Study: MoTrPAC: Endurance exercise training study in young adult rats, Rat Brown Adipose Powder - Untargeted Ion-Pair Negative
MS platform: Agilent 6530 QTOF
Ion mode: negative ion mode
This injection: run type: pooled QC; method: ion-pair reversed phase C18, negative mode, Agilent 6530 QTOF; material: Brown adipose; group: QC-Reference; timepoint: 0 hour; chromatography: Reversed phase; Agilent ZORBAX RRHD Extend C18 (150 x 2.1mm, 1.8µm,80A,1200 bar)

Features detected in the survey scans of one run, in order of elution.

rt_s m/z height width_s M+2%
405 640.985 1.9e3 6 -
406 365.005 6.7e3 6 -
406 382.988 6.1e3 16 -
406 274.991 5.3e3 5 -
406 78.960 4.1e3 15 -
406 335.013 3.6e3 6 -
406 587.004 3.5e3 18 -
406 402.971 3.1e3 31 -
406 283.020 2.8e3 8 -
406 582.959 2.4e3 10 -
406 494.049 2.4e3 5 -
406 390.932 2.3e3 6 -
406 436.953 2.3e3 7 -
406 310.202 2.3e3 22 -
406 453.009 2.2e3 30 -
406 290.964 2.0e3 5 -
406 358.007 2.0e3 9 -
406 378.969 2.0e3 15 -
406 408.983 1.9e3 10 -
407 477.008 5.5e3 6 -
407 395.005 5.5e3 8 -
407 401.021 5.3e3 8 -
407 464.990 4.5e3 32 -
407 376.976 4.1e3 10 -
407 580.987 3.3e3 18 -
407 483.026 3.2e3 14 -
407 442.981 2.9e3 15 -
407 352.955 2.7e3 5 -
407 455.036 2.7e3 7 -
407 114.934 1.9e3 28 -
408 379.041 6.8e3 7 -
408 491.032 5.1e3 4 -
408 330.978 4.2e3 7 -
408 521.030 4.1e3 5 -
408 302.982 3.6e3 11 -
408 354.995 3.2e3 8 -
408 1037.932 2.8e3 26 -
408 524.983 2.7e3 21 -
408 461.003 2.5e3 10 -
408 420.995 2.5e3 7 -
408 496.985 2.4e3 9 -
409 543.081 7.0e3 7 -
409 565.058 6.4e3 6 -
409 446.999 5.1e3 6 -
409 220.978 5.0e3 13 -
409 215.054 4.6e3 14 -
409 451.052 4.6e3 4 -
409 457.003 4.2e3 11 -
409 583.033 3.8e3 5 -
409 335.066 3.6e3 6 -
409 549.094 3.6e3 4 -
409 320.967 3.6e3 5 -
409 507.040 3.6e3 7 -
409 503.007 3.1e3 11 -
409 458.993 3.0e3 5 -
409 535.068 2.6e3 5 -
409 371.013 2.6e3 8 -
409 363.011 2.5e3 11 -
409 256.975 2.4e3 6 -
409 691.089 2.4e3 4 -
409 1024.041 2.1e3 4 -
409 479.081 2.0e3 6 -
409 167.032 2.0e3 4 -
410 471.039 7.7e3 5 -
410 427.013 6.7e3 8 -
410 621.107 6.7e3 4 -
410 575.086 6.6e3 5 -
410 563.130 6.3e3 4 -
410 683.143 6.1e3 4 -
410 639.115 5.9e3 6 -
410 475.073 5.9e3 9 -
410 429.043 5.7e3 8 -
410 407.038 5.3e3 4 -
410 533.066 5.0e3 5 -
410 413.056 4.9e3 6 -
410 745.141 4.8e3 4 -
410 555.072 4.7e3 9 -
410 607.156 4.5e3 4 -
410 287.027 4.5e3 6 -
410 519.104 4.5e3 6 -
410 739.123 4.4e3 4 -
410 284.989 4.3e3 6 -
410 323.028 4.2e3 5 -
410 677.125 4.2e3 4 -
410 434.349 4.0e3 5 -
410 489.042 4.0e3 5 -
410 637.077 4.0e3 6 -
410 593.051 3.9e3 8 -
410 461.095 3.8e3 6 -
410 448.997 3.7e3 9 -
410 398.255 3.7e3 5 -
410 701.112 3.5e3 4 -
410 201.009 3.5e3 7 -
410 553.040 3.5e3 9 -
410 633.098 3.4e3 4 -
410 366.994 3.4e3 14 -
410 577.081 3.3e3 4 -
410 162.996 3.3e3 12 -
410 727.168 3.3e3 4 -
410 245.037 3.0e3 4 -
410 641.093 3.0e3 4 -
410 569.068 2.9e3 4 -
410 539.085 2.9e3 4 -
410 657.069 2.8e3 5 -
410 405.029 2.8e3 5 -
410 721.148 2.8e3 4 -
410 695.094 2.7e3 4 -
410 643.106 2.4e3 4 -
410 681.101 2.4e3 5 -
410 552.101 2.4e3 4 -
410 242.958 2.3e3 13 -
410 467.111 2.3e3 4 -
410 567.006 2.1e3 5 -
410 281.010 2.1e3 4 -
410 633.023 1.9e3 5 -
411 467.023 7.2e3 16 -
411 426.077 6.4e3 9 -
411 511.048 6.2e3 11 -
411 549.025 5.0e3 17 -
411 267.046 4.4e3 10 -
411 473.054 4.3e3 7 -
411 597.067 3.3e3 6 -
411 373.039 3.3e3 4 -
411 286.985 1.9e3 6 -
411 545.045 1.9e3 9 -
412 300.984 7.9e3 14 -
412 349.047 7.7e3 12 -
412 188.017 3.5e3 9 -
412 174.992 3.5e3 9 -
412 384.983 3.2e3 10 -
412 419.020 2.7e3 14 -
412 315.070 2.4e3 4 -
412 346.013 2.0e3 9 -
412 291.041 1.9e3 6 -
413 448.070 5.5e3 4 -
413 454.087 5.4e3 5 -
413 530.071 3.3e3 5 -
413 204.948 2.5e3 4 -
414 344.057 6.7e3 4 -
414 348.055 4.9e3 4 -
414 182.825 4.8e3 4 -
414 635.142 4.5e3 5 -
414 410.061 4.4e3 6 28
414 162.841 4.2e3 4 -
414 406.004 4.1e3 7 -
414 163.896 4.0e3 7 -
414 426.032 3.9e3 13 -
414 386.013 3.9e3 6 -
414 409.985 3.3e3 5 -
414 999.921 2.9e3 7 -
414 1001.919 2.8e3 5 -
414 272.088 2.3e3 6 -
414 361.996 2.0e3 6 -
414 143.912 1.8e3 4 -
415 100.934 7.7e3 23 -
415 350.041 5.0e3 5 -
415 165.894 5.0e3 6 -
415 486.046 4.8e3 6 -
415 508.030 3.7e3 7 -
415 432.046 2.8e3 7 -
415 133.924 2.6e3 12 -
415 427.984 2.4e3 7 -
415 401.964 2.2e3 11 -
415 141.915 2.0e3 4 -
415 607.133 2.0e3 5 -
416 407.014 2.0e3 7 -
417 382.051 4.8e3 12 -
417 464.013 2.7e3 18 -
417 464.051 2.0e3 15 -
418 432.975 1.9e3 8 -
419 399.983 2.4e3 24 -
419 526.171 2.3e3 7 -
419 164.889 2.0e3 48 -
419 288.120 1.9e3 5 -
420 276.943 4.0e3 25 -
420 368.153 3.5e3 16 -
420 424.001 3.4e3 34 -
420 574.945 2.5e3 10 -
420 446.096 1.9e3 5 -
421 522.970 5.4e3 17 -
421 358.951 4.2e3 26 -
421 372.958 2.4e3 8 -
421 374.931 2.4e3 14 -
421 175.963 2.2e3 24 -
421 290.957 1.9e3 8 -
422 176.988 5.7e3 25 -
422 347.011 5.6e3 33 -
422 282.958 3.9e3 15 -
422 680.962 3.1e3 26 -
422 376.922 2.2e3 21 -
422 301.004 1.9e3 14 -
422 535.007 1.9e3 11 -
423 510.939 3.0e3 14 -
423 192.960 2.5e3 25 -
423 412.929 2.2e3 14 -
423 370.932 2.2e3 20 -
423 235.979 2.2e3 9 -
423 700.932 2.1e3 27 -
423 564.962 2.1e3 8 -
424 400.979 6.4e3 27 -
